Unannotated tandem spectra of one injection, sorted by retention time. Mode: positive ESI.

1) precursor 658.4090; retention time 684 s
m=105.0702 i=480
m=137.1354 i=373
m=163.1488 i=293
m=177.1168 i=706
m=204.1170 i=999
m=222.1464 i=307
m=237.1086 i=333
m=340.8543 i=253
m=395.2277 i=267
m=407.3007 i=253
m=419.7486 i=253
m=475.2807 i=267
m=521.0918 i=320
m=532.2715 i=586
m=542.1870 i=373
m=553.3278 i=293
m=567.0909 i=333
m=585.0298 i=613
m=613.3951 i=346
m=617.3075 i=773
m=636.0558 i=280
m=636.4031 i=440

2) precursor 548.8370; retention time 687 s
m=71.0898 i=269
m=107.9643 i=168
m=114.0652 i=990
m=126.1284 i=160
m=136.1153 i=168
m=190.8499 i=311
m=206.0402 i=193
m=213.0179 i=185
m=235.1638 i=168
m=239.1147 i=193
m=249.1987 i=999
m=251.1595 i=277
m=270.2732 i=160
m=309.1038 i=319
m=328.2206 i=563
m=380.1609 i=160
m=398.8919 i=193
m=405.2260 i=361
m=468.1912 i=277
m=509.3221 i=277
m=531.3681 i=243
m=547.3171 i=168

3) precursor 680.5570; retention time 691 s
m=272.7913 i=562
m=277.8530 i=395
m=297.2436 i=728
m=312.1056 i=375
m=344.1671 i=395
m=381.8028 i=583
m=397.0805 i=437
m=437.1303 i=479
m=467.1237 i=479
m=526.7626 i=416
m=548.3682 i=541
m=564.3375 i=416
m=565.5275 i=999
m=586.3060 i=583
m=600.9609 i=645
m=634.3628 i=458
m=662.5270 i=645

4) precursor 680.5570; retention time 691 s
m=157.0758 i=305
m=161.1411 i=881
m=198.7928 i=999
m=246.2313 i=356
m=249.0377 i=305
m=353.2876 i=339
m=412.2881 i=407
m=478.9052 i=305
m=513.2933 i=593
m=554.4481 i=627
m=558.3455 i=305
m=562.9809 i=407
m=613.9848 i=678
m=653.3687 i=525
m=663.4108 i=474

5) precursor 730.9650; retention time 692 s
m=145.1063 i=53
m=147.1101 i=149
m=195.0079 i=72
m=196.0129 i=108
m=316.2983 i=72
m=322.0826 i=113
m=345.7935 i=80
m=394.9673 i=191
m=413.0121 i=116
m=415.2302 i=61
m=484.2689 i=72
m=509.2773 i=69
m=546.4200 i=58
m=573.2347 i=285
m=582.4748 i=66
m=646.4877 i=111
m=671.4448 i=50
m=713.3687 i=50
m=713.5228 i=55
m=730.9731 i=999

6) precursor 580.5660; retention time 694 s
m=59.0494 i=119
m=123.1164 i=161
m=139.1478 i=149
m=142.1656 i=137
m=147.0674 i=119
m=149.0440 i=119
m=156.1059 i=143
m=198.8731 i=309
m=282.2750 i=999
m=282.2867 i=970
m=290.0787 i=119
m=301.1363 i=262
m=302.0807 i=131
m=303.2378 i=315
m=320.7994 i=250
m=391.9352 i=149
m=404.2643 i=149
m=445.7707 i=161
m=526.1871 i=137
m=540.2378 i=125
m=563.5450 i=125
m=564.5620 i=125

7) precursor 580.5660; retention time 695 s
m=100.1189 i=176
m=107.9681 i=132
m=117.0861 i=132
m=205.1403 i=198
m=239.1451 i=220
m=249.1303 i=410
m=271.1959 i=147
m=279.0943 i=183
m=281.1721 i=132
m=282.2696 i=402
m=282.2874 i=999
m=282.2984 i=186
m=283.2899 i=344
m=304.1734 i=176
m=337.1669 i=315
m=396.9488 i=227
m=437.1233 i=147
m=539.3186 i=169
m=558.3265 i=227
m=559.3419 i=154
m=562.5651 i=220
m=563.5490 i=176

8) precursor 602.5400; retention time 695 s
m=162.0285 i=755
m=235.2109 i=489
m=266.1904 i=400
m=282.2802 i=577
m=283.2409 i=689
m=289.1664 i=444
m=325.2910 i=999
m=331.1675 i=555
m=405.1916 i=977
m=406.3795 i=422
m=413.2856 i=400
m=417.0802 i=799
m=427.9702 i=422
m=445.2607 i=444
m=464.2570 i=511
m=519.9928 i=444
m=561.3584 i=466
m=561.5602 i=600

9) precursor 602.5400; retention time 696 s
m=80.0257 i=339
m=105.0733 i=389
m=135.0743 i=356
m=150.0639 i=339
m=183.0041 i=339
m=195.1751 i=424
m=225.0597 i=999
m=235.0961 i=644
m=279.1015 i=644
m=301.6868 i=406
m=304.1734 i=356
m=305.2477 i=339
m=351.2927 i=389
m=381.7619 i=966
m=403.2419 i=966
m=470.1489 i=424
m=511.3364 i=406
m=545.2750 i=406
m=556.3509 i=406
m=560.9799 i=356
m=564.2887 i=440
m=591.3646 i=661

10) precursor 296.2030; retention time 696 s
m=81.0690 i=390
m=93.0693 i=375
m=95.0865 i=328
m=100.0833 i=999
m=121.1080 i=343
m=130.1281 i=780
m=135.1187 i=624
m=137.0378 i=312
m=160.0937 i=421
m=163.0408 i=468
m=165.0839 i=312
m=171.0222 i=375
m=172.1046 i=312
m=184.1120 i=312
m=185.9405 i=312
m=210.1319 i=312
m=210.1403 i=751
m=214.1115 i=328
m=219.0509 i=640
m=254.1126 i=312
m=254.1591 i=468
m=279.1949 i=359

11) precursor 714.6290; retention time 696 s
m=96.9154 i=305
m=179.1745 i=474
m=192.0037 i=305
m=309.1919 i=305
m=365.1935 i=406
m=399.2175 i=406
m=421.1270 i=389
m=428.4211 i=982
m=459.8048 i=406
m=470.3633 i=457
m=499.3041 i=999
m=510.8821 i=643
m=538.4242 i=897
m=546.3406 i=356
m=591.9124 i=339
m=601.3495 i=373
m=632.9752 i=626
m=633.0049 i=339
m=679.3226 i=389
m=693.1284 i=559
m=705.9502 i=406
m=710.1105 i=508

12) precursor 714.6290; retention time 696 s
m=103.0784 i=86
m=117.0935 i=73
m=268.1797 i=80
m=287.1643 i=103
m=321.0870 i=103
m=384.2410 i=100
m=413.1262 i=70
m=421.1911 i=70
m=432.3565 i=163
m=443.3624 i=106
m=451.1459 i=73
m=532.3599 i=70
m=543.3742 i=73
m=548.4675 i=70
m=574.5009 i=106
m=605.3066 i=73
m=627.5281 i=70
m=636.3265 i=133
m=646.5731 i=70
m=674.2511 i=73
m=702.8154 i=76
m=714.6356 i=999

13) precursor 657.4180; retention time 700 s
m=133.0819 i=47
m=140.0632 i=47
m=269.0023 i=63
m=271.2242 i=53
m=273.1400 i=53
m=281.8448 i=47
m=330.2057 i=55
m=363.0898 i=47
m=445.0567 i=55
m=446.3727 i=55
m=448.1107 i=47
m=490.2614 i=74
m=560.4770 i=87
m=585.2949 i=47
m=606.9880 i=76
m=628.8963 i=87
m=641.7330 i=164
m=657.4203 i=999

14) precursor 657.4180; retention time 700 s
m=168.1034 i=79
m=221.1384 i=60
m=241.1314 i=76
m=265.1750 i=76
m=334.8556 i=57
m=358.1924 i=76
m=399.2717 i=57
m=442.2869 i=79
m=489.3269 i=73
m=498.9881 i=57
m=501.0834 i=60
m=504.9345 i=60
m=526.8903 i=57
m=530.1450 i=70
m=553.8464 i=76
m=591.4235 i=67
m=605.3911 i=57
m=616.3690 i=57
m=621.4048 i=73
m=643.0287 i=67
m=647.9207 i=57
m=657.4183 i=999

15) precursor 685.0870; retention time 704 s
m=380.1007 i=112
m=384.1924 i=79
m=388.9402 i=54
m=400.0344 i=60
m=443.8446 i=54
m=505.6740 i=91
m=517.3672 i=57
m=529.3321 i=54
m=600.1629 i=76
m=604.0953 i=73
m=604.9379 i=57
m=629.3923 i=60
m=638.8839 i=54
m=644.9603 i=91
m=651.3789 i=151
m=660.6431 i=82
m=685.0931 i=999

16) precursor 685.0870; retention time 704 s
m=101.0972 i=58
m=227.2157 i=178
m=241.1422 i=80
m=259.1287 i=60
m=327.2119 i=56
m=352.8414 i=73
m=373.0936 i=45
m=386.1795 i=87
m=402.9901 i=98
m=408.3163 i=42
m=460.4252 i=58
m=478.7992 i=56
m=504.4022 i=93
m=514.3673 i=67
m=563.9431 i=58
m=609.8557 i=67
m=639.3445 i=51
m=640.4832 i=53
m=641.9223 i=93
m=650.9545 i=234
m=659.3588 i=98
m=685.0935 i=999

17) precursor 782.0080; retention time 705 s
m=207.0970 i=57
m=212.1386 i=103
m=276.9618 i=57
m=283.2014 i=74
m=340.8111 i=77
m=466.3272 i=57
m=555.0339 i=69
m=563.3670 i=54
m=577.5291 i=57
m=579.7097 i=63
m=697.3109 i=63
m=715.1256 i=66
m=720.2836 i=54
m=723.4884 i=92
m=747.8771 i=69
m=767.7014 i=100
m=782.0144 i=999

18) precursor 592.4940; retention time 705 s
m=115.0728 i=333
m=156.1570 i=370
m=232.8468 i=721
m=232.9067 i=352
m=234.1070 i=629
m=249.2298 i=537
m=250.1891 i=759
m=342.8100 i=555
m=389.1994 i=703
m=411.7067 i=333
m=415.2716 i=444
m=422.9643 i=370
m=495.3532 i=370
m=504.3177 i=999
m=520.3237 i=463
m=536.2798 i=370
m=546.4023 i=388
m=546.5699 i=426
m=551.2544 i=611
m=551.3499 i=925
m=564.3870 i=388
m=567.1126 i=388

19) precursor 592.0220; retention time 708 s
m=245.0389 i=303
m=249.0830 i=605
m=273.1837 i=424
m=284.3107 i=318
m=322.2734 i=500
m=378.3353 i=318
m=418.0385 i=303
m=508.7658 i=288
m=530.2723 i=288
m=550.9863 i=454
m=563.4672 i=348
m=573.7161 i=999

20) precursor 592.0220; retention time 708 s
m=97.1029 i=510
m=135.0775 i=388
m=158.1074 i=469
m=220.1702 i=367
m=301.0660 i=551
m=371.1678 i=489
m=382.9929 i=530
m=404.2768 i=489
m=441.7989 i=489
m=461.0119 i=428
m=477.1770 i=408
m=498.7607 i=449
m=503.7296 i=428
m=504.2390 i=408
m=507.3521 i=489
m=508.7040 i=551
m=511.1829 i=510
m=546.0234 i=999
m=552.1869 i=367

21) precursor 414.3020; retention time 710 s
m=95.0840 i=465
m=99.0498 i=465
m=112.8951 i=626
m=149.0568 i=394
m=163.0745 i=358
m=172.0887 i=429
m=199.0796 i=322
m=249.1905 i=358
m=262.1565 i=376
m=291.1952 i=322
m=327.2432 i=429
m=355.2474 i=519
m=373.2270 i=376
m=373.2420 i=479
m=373.2540 i=734
m=373.2705 i=999
m=379.3221 i=358
m=381.1895 i=805
m=387.1586 i=322
m=396.2817 i=573
m=414.2982 i=322

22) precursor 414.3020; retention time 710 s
m=149.0602 i=615
m=158.0328 i=615
m=161.8450 i=461
m=167.0348 i=512
m=184.8850 i=461
m=185.0974 i=538
m=189.0759 i=461
m=241.0067 i=538
m=268.1689 i=999
m=303.0443 i=461
m=373.2466 i=589

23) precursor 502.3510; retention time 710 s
m=124.9718 i=780
m=136.0847 i=780
m=140.0680 i=905
m=145.9938 i=687
m=167.0397 i=656
m=247.1695 i=968
m=262.7924 i=624
m=269.0319 i=718
m=280.2133 i=656
m=295.1771 i=624
m=296.1675 i=749
m=309.2211 i=999
m=321.0074 i=843
m=338.7335 i=624
m=379.1575 i=749
m=379.7992 i=749
m=420.2069 i=624
m=449.1042 i=593
m=461.2940 i=687

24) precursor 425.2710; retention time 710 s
m=69.0723 i=408
m=83.0875 i=267
m=105.0745 i=591
m=146.0357 i=281
m=168.9976 i=366
m=170.1523 i=324
m=189.0556 i=521
m=283.8450 i=253
m=287.1316 i=253
m=295.0869 i=296
m=317.2554 i=366
m=349.7696 i=436
m=354.0998 i=310
m=355.7348 i=281
m=383.1979 i=267
m=385.1905 i=999
m=385.2564 i=310
m=385.2716 i=366
m=385.3088 i=408
m=390.3441 i=352
m=391.1746 i=366
m=407.2482 i=338

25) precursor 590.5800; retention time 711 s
m=154.0837 i=336
m=186.1009 i=323
m=207.1004 i=294
m=261.1030 i=294
m=303.1161 i=449
m=309.3365 i=999
m=357.0865 i=715
m=365.2141 i=280
m=387.0184 i=336
m=398.9826 i=294
m=434.8799 i=379
m=440.3575 i=280
m=443.3658 i=308
m=448.0103 i=336
m=523.8136 i=323
m=545.3457 i=533
m=549.1697 i=308
m=550.2118 i=884
m=564.7320 i=323
m=578.1049 i=379
m=579.2826 i=364
m=579.4296 i=533

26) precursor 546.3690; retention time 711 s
m=95.0860 i=241
m=107.9734 i=397
m=117.0303 i=241
m=183.1291 i=217
m=198.8757 i=325
m=213.7693 i=217
m=237.2324 i=265
m=260.8185 i=277
m=275.0916 i=289
m=351.7984 i=337
m=389.2353 i=722
m=431.2644 i=301
m=444.7488 i=229
m=464.1742 i=229
m=464.2106 i=361
m=464.9527 i=241
m=479.3139 i=505
m=483.2585 i=361
m=483.2842 i=999
m=489.3220 i=337
m=505.3075 i=241
m=518.6566 i=229

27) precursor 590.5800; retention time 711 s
m=59.0649 i=51
m=222.1526 i=57
m=281.2806 i=49
m=282.2823 i=76
m=309.3210 i=89
m=358.7236 i=96
m=416.2654 i=68
m=450.0912 i=51
m=460.7711 i=59
m=462.7075 i=70
m=463.3520 i=57
m=476.8372 i=55
m=510.8168 i=57
m=531.2356 i=74
m=540.3290 i=70
m=540.3619 i=93
m=551.2080 i=81
m=551.2243 i=49
m=554.8810 i=49
m=555.4362 i=51
m=564.3140 i=81
m=590.5842 i=999

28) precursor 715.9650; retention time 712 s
m=89.0596 i=336
m=139.9138 i=94
m=259.1620 i=119
m=365.2060 i=128
m=376.3303 i=99
m=398.0862 i=119
m=416.2704 i=104
m=429.2902 i=89
m=441.2048 i=104
m=459.1450 i=267
m=464.9461 i=94
m=498.8885 i=109
m=503.2979 i=143
m=537.4878 i=168
m=569.6353 i=109
m=575.4993 i=302
m=587.4873 i=153
m=592.9688 i=89
m=671.3771 i=99
m=687.9203 i=99
m=707.4898 i=133
m=715.9671 i=999

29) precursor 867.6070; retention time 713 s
m=373.0254 i=53
m=450.8547 i=50
m=467.8128 i=56
m=807.5348 i=62
m=846.2697 i=50
m=867.5991 i=999

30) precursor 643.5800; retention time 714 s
m=78.0416 i=208
m=255.2322 i=615
m=255.2487 i=184
m=256.2089 i=200
m=257.2424 i=507
m=258.2309 i=208
m=283.2650 i=999
m=284.2719 i=812
m=284.2838 i=375
m=285.2669 i=709
m=285.2817 i=841
m=286.2643 i=277
m=311.2944 i=208
m=312.2983 i=323
m=312.3087 i=180
m=313.2982 i=161
m=313.3142 i=215
m=432.1960 i=453
m=461.3296 i=277
m=559.1438 i=192
m=602.9546 i=238
m=631.3626 i=177

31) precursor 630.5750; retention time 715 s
m=117.0915 i=585
m=121.1012 i=463
m=192.0367 i=463
m=208.0509 i=755
m=231.0939 i=439
m=310.9041 i=512
m=312.0869 i=999
m=356.0831 i=633
m=365.2001 i=487
m=378.0436 i=512
m=464.8446 i=463
m=485.3763 i=585
m=487.3521 i=974
m=511.0965 i=487
m=545.3450 i=828
m=549.3204 i=512
m=557.3414 i=463
m=568.2932 i=560
m=618.7789 i=487

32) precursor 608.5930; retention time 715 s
m=117.9585 i=115
m=133.0190 i=115
m=219.1709 i=145
m=256.2333 i=218
m=259.1639 i=139
m=277.8328 i=133
m=282.2773 i=999
m=295.1607 i=109
m=299.2877 i=109
m=310.3068 i=127
m=311.3142 i=121
m=311.8627 i=145
m=349.0653 i=157
m=365.2078 i=121
m=403.7564 i=321
m=454.2119 i=109
m=488.3295 i=109
m=494.3307 i=151
m=533.0874 i=145
m=597.1115 i=188

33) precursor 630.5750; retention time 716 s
m=125.0990 i=199
m=147.0714 i=154
m=147.1194 i=169
m=165.0478 i=184
m=192.1360 i=191
m=262.2300 i=206
m=301.2940 i=147
m=312.9729 i=147
m=414.8857 i=154
m=441.7657 i=147
m=473.2188 i=235
m=496.2358 i=140
m=502.7473 i=140
m=531.3177 i=147
m=541.0780 i=257
m=545.3459 i=140
m=591.1876 i=162
m=598.6947 i=360
m=610.4350 i=140
m=611.7098 i=140
m=619.2270 i=147
m=630.5740 i=999

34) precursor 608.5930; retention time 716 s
m=89.0615 i=180
m=123.9426 i=164
m=189.0473 i=187
m=196.8649 i=258
m=273.1544 i=234
m=282.2795 i=999
m=283.2652 i=429
m=283.2982 i=437
m=309.0641 i=156
m=310.3057 i=923
m=310.3206 i=385
m=327.3354 i=156
m=424.2523 i=312
m=429.1906 i=297
m=442.2001 i=187
m=487.8783 i=250
m=491.3067 i=156
m=493.3871 i=219
m=590.6144 i=164
m=591.5673 i=219
m=591.5853 i=172
m=592.6113 i=757

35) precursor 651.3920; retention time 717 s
m=117.0598 i=192
m=137.0535 i=183
m=237.1547 i=173
m=244.1674 i=211
m=274.1568 i=317
m=321.2232 i=183
m=343.0296 i=403
m=371.1600 i=173
m=394.1292 i=211
m=421.0484 i=183
m=442.1247 i=183
m=451.2347 i=317
m=480.2811 i=240
m=507.0242 i=173
m=537.4078 i=192
m=567.3214 i=192
m=590.8384 i=173
m=609.5519 i=442
m=618.3923 i=173
m=628.9057 i=202
m=635.4760 i=999

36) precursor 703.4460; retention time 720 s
m=123.1111 i=379
m=178.1138 i=345
m=195.0058 i=430
m=196.0088 i=345
m=205.0884 i=310
m=243.1321 i=310
m=263.1038 i=310
m=312.2071 i=345
m=335.7822 i=310
m=407.3330 i=327
m=425.2994 i=327
m=446.7618 i=327
m=459.1488 i=741
m=467.7686 i=350
m=467.7856 i=310
m=472.8973 i=310
m=483.0975 i=327
m=509.4672 i=327
m=636.4032 i=999
m=636.9506 i=430
m=691.3642 i=430
m=703.4394 i=362

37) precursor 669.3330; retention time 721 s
m=131.0688 i=487
m=132.1118 i=633
m=267.0038 i=828
m=283.2561 i=560
m=288.6973 i=804
m=299.2530 i=487
m=315.2368 i=487
m=327.1391 i=512
m=365.1953 i=999
m=389.1995 i=633
m=391.7076 i=438
m=425.1464 i=487
m=437.0898 i=536
m=443.1174 i=609
m=451.2043 i=585
m=471.2304 i=999
m=595.4509 i=512
m=600.9768 i=609
m=624.0219 i=438
m=627.3548 i=487
m=651.1154 i=512
m=661.4505 i=487

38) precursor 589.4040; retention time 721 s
m=111.1129 i=418
m=156.1039 i=558
m=159.1335 i=465
m=219.1731 i=650
m=268.1365 i=418
m=279.0125 i=418
m=313.2222 i=418
m=436.1759 i=465
m=454.3432 i=465
m=487.2035 i=999
m=531.4045 i=465
m=542.8134 i=418
m=547.9873 i=767
m=572.3654 i=418
m=574.1205 i=441
m=578.5279 i=836

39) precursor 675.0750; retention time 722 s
m=57.0359 i=519
m=89.0608 i=346
m=169.1146 i=999
m=186.1204 i=442
m=214.1344 i=346
m=227.2103 i=423
m=243.9431 i=346
m=251.1537 i=346
m=272.1719 i=346
m=289.1923 i=346
m=382.1268 i=346
m=405.2504 i=365
m=416.3156 i=538
m=422.2675 i=480
m=422.3177 i=423
m=463.2754 i=480
m=497.2745 i=615
m=505.3363 i=346
m=572.9680 i=461
m=593.1324 i=461
m=636.4089 i=403
m=673.0428 i=365

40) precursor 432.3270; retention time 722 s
m=115.0545 i=306
m=145.1028 i=548
m=173.1070 i=290
m=196.0624 i=322
m=204.0817 i=290
m=236.9657 i=290
m=240.0090 i=355
m=293.1758 i=371
m=344.3579 i=435
m=364.0569 i=612
m=391.2124 i=338
m=392.2634 i=999
m=393.2599 i=306

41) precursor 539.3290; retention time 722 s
m=107.9766 i=409
m=127.0759 i=409
m=133.0819 i=977
m=177.1087 i=568
m=197.1291 i=477
m=239.1175 i=431
m=250.1474 i=431
m=284.3067 i=500
m=300.1834 i=545
m=327.2050 i=454
m=345.2533 i=545
m=355.1082 i=431
m=357.1375 i=454
m=367.1824 i=545
m=369.1853 i=522
m=405.3194 i=454
m=415.8366 i=750
m=416.9052 i=477
m=438.2036 i=454
m=441.3279 i=409
m=442.2411 i=431
m=539.3256 i=999

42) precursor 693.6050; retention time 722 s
m=117.9573 i=36
m=154.1733 i=42
m=179.1191 i=182
m=183.1057 i=42
m=309.2828 i=43
m=309.2995 i=37
m=310.2838 i=28
m=363.1221 i=34
m=395.9811 i=45
m=397.3454 i=36
m=429.2253 i=27
m=435.2469 i=28
m=440.6978 i=30
m=513.7805 i=31
m=566.2768 i=30
m=635.3455 i=36
m=663.4340 i=51
m=665.2341 i=48
m=675.6131 i=57
m=677.4683 i=40
m=684.4355 i=88
m=693.6146 i=999

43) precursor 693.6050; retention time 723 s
m=212.2121 i=81
m=257.0398 i=42
m=309.2812 i=75
m=309.2908 i=44
m=339.2502 i=34
m=348.1113 i=42
m=351.3418 i=39
m=397.3438 i=103
m=415.3400 i=42
m=429.2557 i=42
m=430.7028 i=46
m=435.2013 i=53
m=451.9424 i=50
m=518.5870 i=41
m=522.2171 i=35
m=527.2612 i=44
m=574.4997 i=37
m=595.4747 i=76
m=602.8751 i=35
m=606.8580 i=37
m=663.4366 i=41
m=693.6130 i=999

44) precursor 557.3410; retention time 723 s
m=57.0758 i=453
m=139.8953 i=240
m=230.0964 i=293
m=250.1832 i=373
m=255.1634 i=266
m=266.1736 i=360
m=283.0632 i=280
m=309.0983 i=240
m=319.2061 i=493
m=334.7549 i=506
m=347.2297 i=293
m=355.2641 i=333
m=368.9998 i=266
m=388.0594 i=253
m=405.9701 i=386
m=407.2793 i=293
m=430.2180 i=333
m=455.1004 i=280
m=475.7938 i=240
m=475.8466 i=266
m=538.3455 i=386
m=557.3492 i=999

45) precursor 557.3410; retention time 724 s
m=87.0684 i=465
m=111.1158 i=418
m=144.0908 i=906
m=177.0468 i=418
m=183.1402 i=651
m=226.9526 i=581
m=280.1483 i=418
m=285.0957 i=790
m=314.2656 i=906
m=344.1973 i=604
m=348.2846 i=604
m=375.7861 i=418
m=392.0688 i=465
m=403.2181 i=534
m=420.2238 i=465
m=448.2222 i=651
m=498.9466 i=488
m=514.2830 i=837
m=518.3104 i=488
m=525.2794 i=465
m=529.2963 i=999
m=534.3024 i=465

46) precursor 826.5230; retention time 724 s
m=227.1124 i=62
m=291.0827 i=97
m=500.2685 i=53
m=559.0184 i=91
m=613.0047 i=59
m=656.0375 i=68
m=697.2957 i=53
m=728.3848 i=68
m=740.5292 i=59
m=788.5222 i=56
m=792.1574 i=106
m=816.3852 i=53
m=819.0582 i=59
m=826.5280 i=999

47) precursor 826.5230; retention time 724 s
m=201.0180 i=39
m=231.0695 i=47
m=275.1619 i=73
m=440.7359 i=43
m=539.1793 i=138
m=555.7952 i=49
m=563.3103 i=43
m=626.5330 i=65
m=665.4151 i=39
m=675.0809 i=61
m=741.0883 i=47
m=751.6534 i=45
m=785.0312 i=65
m=826.5314 i=999

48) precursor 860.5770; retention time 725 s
m=82.9445 i=53
m=227.9241 i=79
m=301.0738 i=58
m=345.9911 i=64
m=381.8735 i=79
m=414.7232 i=53
m=418.3350 i=61
m=437.2819 i=114
m=531.9556 i=149
m=634.0763 i=53
m=754.4677 i=91
m=774.9992 i=280
m=826.5157 i=70
m=827.0203 i=82
m=830.7612 i=55
m=840.8558 i=111
m=843.4742 i=53
m=860.5824 i=999

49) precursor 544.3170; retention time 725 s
m=101.0602 i=230
m=120.9894 i=159
m=193.1241 i=177
m=276.1845 i=248
m=335.1165 i=203
m=338.0942 i=221
m=343.2352 i=999
m=349.2267 i=239
m=375.2733 i=230
m=386.1823 i=159
m=403.2345 i=168
m=456.4179 i=230
m=462.1518 i=186
m=503.2726 i=177
m=503.3002 i=177
m=516.2829 i=203
m=527.4089 i=327

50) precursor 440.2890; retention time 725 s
m=95.0840 i=178
m=116.9512 i=165
m=134.0592 i=137
m=165.0457 i=130
m=195.1400 i=254
m=203.0615 i=137
m=221.1111 i=247
m=231.2110 i=144
m=245.1747 i=999
m=245.1877 i=323
m=246.1802 i=426
m=264.1697 i=343
m=271.2026 i=240
m=283.1493 i=165
m=327.1639 i=199
m=384.2527 i=572
m=394.3054 i=165
m=394.3164 i=318
m=399.2085 i=733
m=399.2691 i=460
m=399.3105 i=247
m=422.3051 i=226

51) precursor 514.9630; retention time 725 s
m=59.0575 i=240
m=82.0590 i=253
m=109.0661 i=392
m=135.1203 i=266
m=178.0496 i=556
m=232.9473 i=569
m=243.9313 i=266
m=247.0526 i=708
m=277.2121 i=240
m=333.1566 i=999
m=357.1522 i=734
m=362.1910 i=481
m=382.2084 i=304
m=417.4080 i=253
m=420.0287 i=240
m=456.3554 i=367
m=474.2488 i=304
m=494.7405 i=228
m=497.3242 i=291
m=498.3984 i=240
m=508.2503 i=228

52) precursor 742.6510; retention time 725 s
m=121.1070 i=115
m=133.0831 i=41
m=227.1955 i=51
m=245.1675 i=124
m=283.2537 i=39
m=311.2967 i=93
m=312.2947 i=39
m=325.0148 i=36
m=359.2183 i=43
m=395.4366 i=53
m=399.2968 i=41
m=423.8140 i=36
m=583.4039 i=43
m=583.6426 i=36
m=618.1871 i=43
m=647.2281 i=39
m=689.1068 i=41
m=707.5168 i=63
m=708.7314 i=53
m=709.4723 i=53
m=742.6523 i=999

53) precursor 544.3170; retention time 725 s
m=127.1563 i=224
m=177.1131 i=152
m=188.1032 i=160
m=221.1568 i=232
m=271.9401 i=152
m=282.2842 i=160
m=303.1463 i=152
m=351.2131 i=168
m=368.2045 i=367
m=370.2283 i=335
m=387.2762 i=176
m=404.0747 i=160
m=463.2079 i=208
m=464.3485 i=192
m=475.6717 i=144
m=489.0703 i=383
m=517.2846 i=168
m=526.3527 i=232
m=527.3817 i=144
m=544.3191 i=999

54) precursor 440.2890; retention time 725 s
m=141.0081 i=475
m=161.0634 i=999
m=167.0692 i=166
m=183.1164 i=208
m=195.1367 i=191
m=199.1499 i=533
m=212.1736 i=325
m=229.1484 i=166
m=245.1784 i=516
m=284.2083 i=191
m=315.1619 i=200
m=329.9231 i=225
m=342.0210 i=200
m=352.2121 i=200
m=367.2466 i=258
m=395.3380 i=300
m=399.2650 i=325
m=400.2643 i=191
m=423.3328 i=316
m=423.3776 i=175
m=432.8477 i=241
m=440.2869 i=363

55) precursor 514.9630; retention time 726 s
m=89.0534 i=387
m=101.0644 i=854
m=137.0668 i=661
m=139.0362 i=403
m=140.0707 i=403
m=225.8923 i=403
m=233.1905 i=613
m=296.1881 i=290
m=331.1816 i=338
m=341.0313 i=483
m=380.9765 i=387
m=411.2487 i=306
m=418.2590 i=613
m=435.2866 i=355
m=437.3116 i=628
m=469.3129 i=322
m=470.3344 i=999
m=479.3235 i=532
m=497.0988 i=355
m=498.3261 i=677

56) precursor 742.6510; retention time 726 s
m=59.0565 i=428
m=124.0748 i=547
m=283.2571 i=476
m=306.2756 i=666
m=327.0578 i=452
m=537.7994 i=452
m=591.8828 i=595
m=596.2358 i=571
m=634.0987 i=547
m=660.4227 i=999
m=661.0836 i=476
m=664.4400 i=476
m=680.3735 i=619
m=683.4504 i=476
m=707.5015 i=476

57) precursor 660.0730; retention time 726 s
m=95.0899 i=191
m=204.1311 i=202
m=227.1205 i=115
m=264.0742 i=109
m=268.1364 i=300
m=314.7857 i=98
m=367.1871 i=109
m=369.1992 i=98
m=370.1841 i=147
m=403.2718 i=120
m=413.0534 i=142
m=417.0326 i=120
m=442.3052 i=98
m=446.2368 i=158
m=459.1332 i=147
m=473.1344 i=104
m=484.3640 i=120
m=492.2667 i=131
m=529.6555 i=136
m=588.1817 i=109
m=641.0612 i=131
m=660.0701 i=999

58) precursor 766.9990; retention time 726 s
m=221.0518 i=202
m=299.0952 i=99
m=371.2482 i=117
m=453.1511 i=84
m=484.2938 i=108
m=575.6504 i=89
m=605.2811 i=84
m=658.5346 i=141
m=665.7305 i=84
m=685.4397 i=164
m=705.4498 i=108
m=738.4497 i=263
m=738.9813 i=117
m=758.5175 i=108
m=766.9904 i=999

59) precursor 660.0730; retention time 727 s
m=87.0477 i=62
m=149.0225 i=105
m=219.0244 i=62
m=256.9777 i=114
m=281.8421 i=55
m=313.1126 i=68
m=369.1884 i=86
m=385.2349 i=59
m=386.0586 i=59
m=417.6802 i=62
m=432.9380 i=68
m=442.4602 i=92
m=475.2576 i=77
m=484.4958 i=77
m=493.2651 i=65
m=505.0985 i=59
m=575.3416 i=65
m=575.8173 i=59
m=579.0134 i=71
m=630.4034 i=111
m=640.7412 i=96
m=660.0715 i=999

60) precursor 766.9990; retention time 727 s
m=107.9626 i=74
m=140.0686 i=56
m=227.1951 i=58
m=259.0977 i=56
m=269.2065 i=72
m=381.0008 i=56
m=484.7423 i=218
m=514.3979 i=90
m=543.1133 i=69
m=595.2540 i=50
m=610.4042 i=96
m=616.0486 i=56
m=627.0525 i=56
m=694.4796 i=125
m=738.9813 i=66
m=750.9910 i=50
m=767.0089 i=999

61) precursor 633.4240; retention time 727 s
m=227.2449 i=204
m=231.0616 i=238
m=344.0095 i=284
m=414.9626 i=284
m=462.3084 i=204
m=472.3467 i=829
m=537.3165 i=272
m=584.9345 i=204
m=621.7200 i=397
m=633.4260 i=999

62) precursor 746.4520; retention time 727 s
m=161.0121 i=52
m=177.1095 i=59
m=227.1386 i=84
m=283.0503 i=49
m=333.7603 i=44
m=357.3371 i=44
m=383.2931 i=49
m=413.1848 i=49
m=461.7910 i=57
m=471.3074 i=67
m=508.2894 i=76
m=614.0253 i=168
m=615.1031 i=49
m=622.6594 i=44
m=626.8937 i=44
m=635.3867 i=52
m=716.4570 i=113
m=716.9645 i=52
m=723.4447 i=59
m=746.4585 i=999

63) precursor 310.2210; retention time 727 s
m=69.0750 i=807
m=81.0685 i=384
m=115.0557 i=384
m=143.0885 i=461
m=168.9985 i=384
m=193.1163 i=999
m=194.0491 i=403
m=207.1148 i=941
m=209.0550 i=365
m=213.0647 i=365
m=215.1569 i=941
m=236.1095 i=346
m=236.1347 i=346
m=267.1901 i=692
m=269.2542 i=365
m=269.2811 i=442
m=295.2330 i=365
m=310.2225 i=403

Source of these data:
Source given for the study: cover crops
Preparation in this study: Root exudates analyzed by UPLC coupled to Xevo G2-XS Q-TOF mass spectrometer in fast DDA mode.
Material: root exudate
Title: CoverCrop RootExudates LCMS/MS DDA
